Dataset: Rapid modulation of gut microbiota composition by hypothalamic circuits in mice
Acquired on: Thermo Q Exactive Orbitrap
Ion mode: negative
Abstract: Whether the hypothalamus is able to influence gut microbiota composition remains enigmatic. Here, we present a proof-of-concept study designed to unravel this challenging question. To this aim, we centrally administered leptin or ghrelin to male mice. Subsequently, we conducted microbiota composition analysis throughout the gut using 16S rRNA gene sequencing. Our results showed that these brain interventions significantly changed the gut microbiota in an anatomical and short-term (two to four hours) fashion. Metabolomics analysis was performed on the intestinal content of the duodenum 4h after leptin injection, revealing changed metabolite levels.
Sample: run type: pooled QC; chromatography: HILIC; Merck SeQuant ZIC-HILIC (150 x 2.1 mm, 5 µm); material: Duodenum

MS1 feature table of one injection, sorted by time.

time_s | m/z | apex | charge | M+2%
1308 | 214.9540 | 4.0e4 | - | -
1311 | 75.0090 | 4.8e5 | - | -
1311 | 91.0265 | 2.2e5 | - | -
1311 | 326.9034 | 1.0e5 | - | -
1311 | 102.0205 | 8.5e4 | - | -
1311 | 255.8221 | 7.1e4 | - | -
1311 | 182.9802 | 6.8e4 | - | -
1311 | 204.9249 | 6.2e4 | - | -
1311 | 127.9405 | 4.4e4 | - | -
1314 | 90.9812 | 4.9e5 | - | -
1314 | 275.9058 | 9.9e4 | - | -
1314 | 229.0061 | 7.6e4 | - | -
1314 | 148.0450 | 5.4e4 | - | -
1314 | 117.9299 | 3.4e4 | - | -
1314 | 224.0415 | 3.0e4 | - | -
1318 | 206.9224 | 5.6e4 | - | -
1318 | 187.0986 | 4.1e4 | - | -
1318 | 158.9920 | 3.5e4 | - | -
1318 | 163.9299 | 3.1e4 | - | -
1318 | 143.0362 | 3.1e4 | - | -
1321 | 91.0217 | 8.7e4 | - | -
1321 | 316.9480 | 4.8e4 | - | -
1321 | 154.9973 | 4.6e4 | - | -
1321 | 145.9509 | 4.3e4 | - | -
1324 | 228.9994 | 1.5e5 | - | -
1324 | 182.9969 | 8.5e4 | - | -
1324 | 343.8939 | 7.1e4 | - | -
1324 | 265.9504 | 6.5e4 | - | -
1324 | 142.0520 | 3.6e4 | - | -
1324 | 145.0882 | 3.0e4 | - | -
1324 | 160.8981 | 2.7e4 | - | -
1327 | 68.9958 | 3.9e5 | - | -
1327 | 166.8341 | 9.0e4 | - | -
1327 | 248.8871 | 5.5e4 | - | -
1327 | 289.9019 | 3.5e4 | - | -
1334 | 90.9813 | 3.9e5 | - | -
1334 | 188.9501 | 5.1e4 | - | -
1334 | 130.9935 | 4.7e4 | - | -
1334 | 155.0473 | 4.5e4 | - | -
1334 | 124.8923 | 3.8e4 | - | -
1334 | 135.9221 | 3.6e4 | - | -
1337 | 137.0368 | 4.4e4 | - | -
1340 | 218.8765 | 3.8e4 | - | -
1340 | 138.8613 | 3.2e4 | - | -
1340 | 187.9351 | 3.0e4 | - | -
1343 | 126.8822 | 6.0e4 | - | -
1343 | 96.9611 | 6.0e4 | - | -
1343 | 92.9287 | 5.8e4 | - | -
1343 | 235.9264 | 4.6e4 | - | -
1343 | 157.9718 | 3.3e4 | - | -
1347 | 224.9998 | 6.9e4 | - | -
1347 | 98.0258 | 6.3e4 | - | -
1347 | 159.9874 | 5.7e4 | - | -
1347 | 113.0257 | 4.3e4 | - | -
1347 | 208.9741 | 3.4e4 | - | -
1347 | 300.9014 | 3.3e4 | - | -
1347 | 62.9853 | 2.7e4 | - | -
1350 | 188.8622 | 1.4e5 | - | -
1350 | 218.9828 | 2.8e4 | - | -
1353 | 170.8343 | 1.4e5 | - | -
1353 | 168.8371 | 1.1e5 | - | -
1353 | 143.8661 | 9.9e4 | - | -
1353 | 172.8311 | 8.2e4 | - | -
1353 | 129.9375 | 3.8e4 | - | -
1353 | 264.9342 | 3.3e4 | - | -
1353 | 174.8295 | 3.0e4 | - | -
1353 | 342.8772 | 2.8e4 | - | -
1356 | 181.0377 | 4.5e4 | - | -
1356 | 158.9921 | 4.4e4 | - | -
1356 | 147.0310 | 3.0e4 | - | -
1356 | 282.9405 | 2.9e4 | - | -
1356 | 149.0255 | 2.9e4 | - | -
1359 | 91.0273 | 3.6e5 | - | -
1359 | 199.8507 | 3.3e4 | - | -
1363 | 246.9877 | 5.0e4 | - | -
1363 | 88.9886 | 4.6e4 | - | -
1363 | 316.8746 | 4.3e4 | - | -
1363 | 160.9633 | 3.1e4 | - | -
1366 | 191.8559 | 5.4e5 | - | -
1366 | 185.8665 | 3.3e5 | - | -
1366 | 141.8690 | 1.5e5 | - | -
1366 | 190.8594 | 9.6e4 | - | -
1366 | 197.8528 | 8.5e4 | - | -
1366 | 195.8559 | 7.0e4 | - | -
1366 | 170.9453 | 6.1e4 | - | -
1366 | 265.8771 | 5.5e4 | - | -
1366 | 203.9374 | 5.0e4 | - | -
1366 | 182.8974 | 4.7e4 | - | -
1366 | 128.8792 | 4.2e4 | - | -
1366 | 163.0412 | 3.5e4 | - | -
1366 | 132.0313 | 3.3e4 | - | -
1366 | 196.9477 | 3.0e4 | - | -
1369 | 90.9812 | 4.5e5 | - | -
1369 | 186.8983 | 2.0e5 | - | -
1369 | 258.9155 | 1.8e5 | - | -
1369 | 122.8955 | 1.3e5 | - | -
1369 | 136.9111 | 6.0e4 | - | -
1369 | 126.9063 | 4.6e4 | - | -
1369 | 102.9497 | 4.1e4 | - | -
1372 | 68.9958 | 4.3e5 | - | -
1372 | 92.0351 | 1.0e5 | - | -
1372 | 91.0173 | 7.4e4 | - | -
1376 | 163.8738 | 4.8e4 | - | -
1376 | 164.9580 | 4.3e4 | - | -
1376 | 235.9263 | 3.5e4 | - | -
1379 | 90.9910 | 9.0e4 | - | -
1379 | 90.9862 | 6.5e4 | - | -
1382 | 91.0275 | 4.4e5 | - | -
1382 | 68.9958 | 3.9e5 | - | -
1382 | 92.9755 | 3.4e5 | - | -
1382 | 90.9824 | 2.0e5 | - | -
1382 | 240.9110 | 9.5e4 | - | -
1382 | 90.0287 | 6.9e4 | - | -
1382 | 68.0142 | 3.8e4 | - | -
1385 | 194.9892 | 3.8e4 | - | -
1388 | 98.0256 | 7.7e4 | - | -
1388 | 84.9437 | 5.2e4 | - | -
1388 | 228.0647 | 4.4e4 | - | -
1388 | 210.9692 | 3.8e4 | - | -
1388 | 173.9664 | 2.8e4 | - | -
1392 | 92.0107 | 1.0e5 | - | -
1392 | 213.9113 | 8.8e4 | - | -
1392 | 146.9731 | 7.4e4 | - | -
1392 | 116.9084 | 5.4e4 | - | -
1392 | 142.9973 | 5.3e4 | - | -
1392 | 238.9319 | 5.0e4 | - | -
1392 | 96.0099 | 4.7e4 | - | -
1392 | 193.0361 | 4.5e4 | - | -
1392 | 313.9306 | 4.4e4 | - | -
1392 | 170.8849 | 4.0e4 | - | -
1392 | 160.9635 | 3.2e4 | - | -
1395 | 144.0314 | 7.0e4 | - | -
1395 | 159.0674 | 4.7e4 | - | -
1395 | 780.2874 | 4.1e4 | - | -
1395 | 187.9352 | 2.8e4 | - | -
1398 | 92.9287 | 5.5e4 | - | -
1398 | 181.9386 | 5.1e4 | - | -
1398 | 206.9223 | 3.6e4 | - | -
1398 | 289.9018 | 3.1e4 | - | -
1401 | 90.9818 | 3.3e5 | - | -
1401 | 316.9213 | 5.4e4 | - | -
1401 | 101.0255 | 4.8e4 | - | -
1401 | 130.9935 | 4.0e4 | - | -
1405 | 231.9438 | 1.2e5 | - | -
1405 | 237.9501 | 4.8e4 | - | -
1405 | 126.0210 | 3.9e4 | - | -
1408 | 96.9611 | 5.3e4 | - | -
1408 | 240.9022 | 5.0e4 | - | -
1411 | 248.9218 | 5.9e4 | - | -
1411 | 245.9022 | 3.6e4 | - | -
1411 | 208.9740 | 3.3e4 | - | -
1414 | 246.8950 | 6.6e4 | - | -
1414 | 308.8466 | 3.6e4 | - | -
1421 | 91.0144 | 1.6e5 | - | -
1421 | 328.9038 | 1.1e5 | - | -
1421 | 182.9201 | 7.9e4 | - | -
1421 | 342.8551 | 7.8e4 | - | -
1421 | 90.9344 | 6.3e4 | - | -
1421 | 294.8964 | 6.2e4 | - | -
1421 | 268.9193 | 5.2e4 | - | -
1421 | 84.0097 | 3.3e4 | - | -
1421 | 142.0520 | 3.1e4 | - | -
1424 | 216.8811 | 3.4e5 | - | -
1424 | 146.9245 | 3.1e5 | - | -
1424 | 209.9196 | 2.2e5 | - | -
1424 | 262.9113 | 9.2e4 | - | -
1424 | 136.8958 | 8.1e4 | - | -
1424 | 102.9345 | 8.1e4 | - | -
1424 | 148.9401 | 6.8e4 | - | -
1424 | 163.9146 | 6.2e4 | - | -
1424 | 190.9503 | 5.7e4 | - | -
1424 | 199.8911 | 5.4e4 | - | -
1424 | 155.0473 | 5.1e4 | - | -
1424 | 345.8942 | 4.9e4 | - | -
1424 | 245.9036 | 4.5e4 | - | -
1424 | 390.8400 | 2.6e4 | - | -
1427 | 226.9096 | 4.1e5 | - | -
1427 | 194.9249 | 3.4e5 | - | -
1427 | 228.9049 | 1.8e5 | - | -
1427 | 148.9198 | 1.2e5 | - | -
1427 | 340.8597 | 6.0e4 | - | -
1427 | 136.0357 | 5.4e4 | - | -
1427 | 61.9892 | 4.8e4 | - | -
1430 | 247.8925 | 1.4e5 | - | -
1430 | 206.9451 | 5.0e4 | - | -
1430 | 388.8416 | 4.5e4 | - | -
1434 | 220.8735 | 8.0e4 | - | -
1434 | 277.9063 | 7.4e4 | - | -
1434 | 193.9329 | 4.5e4 | - | -
1434 | 249.8919 | 4.1e4 | - | -
1434 | 250.8874 | 3.7e4 | - | -
1434 | 279.9016 | 3.5e4 | - | -
1434 | 344.8511 | 3.3e4 | - | -
1434 | 197.9069 | 3.2e4 | - | -
1437 | 90.9801 | 2.6e5 | - | -
1437 | 260.9159 | 2.1e5 | - | -
1437 | 182.9009 | 4.6e4 | - | -
1437 | 303.0832 | 3.7e4 | - | -
1440 | 196.9222 | 6.5e4 | - | -
1443 | 211.9142 | 1.5e5 | - | -
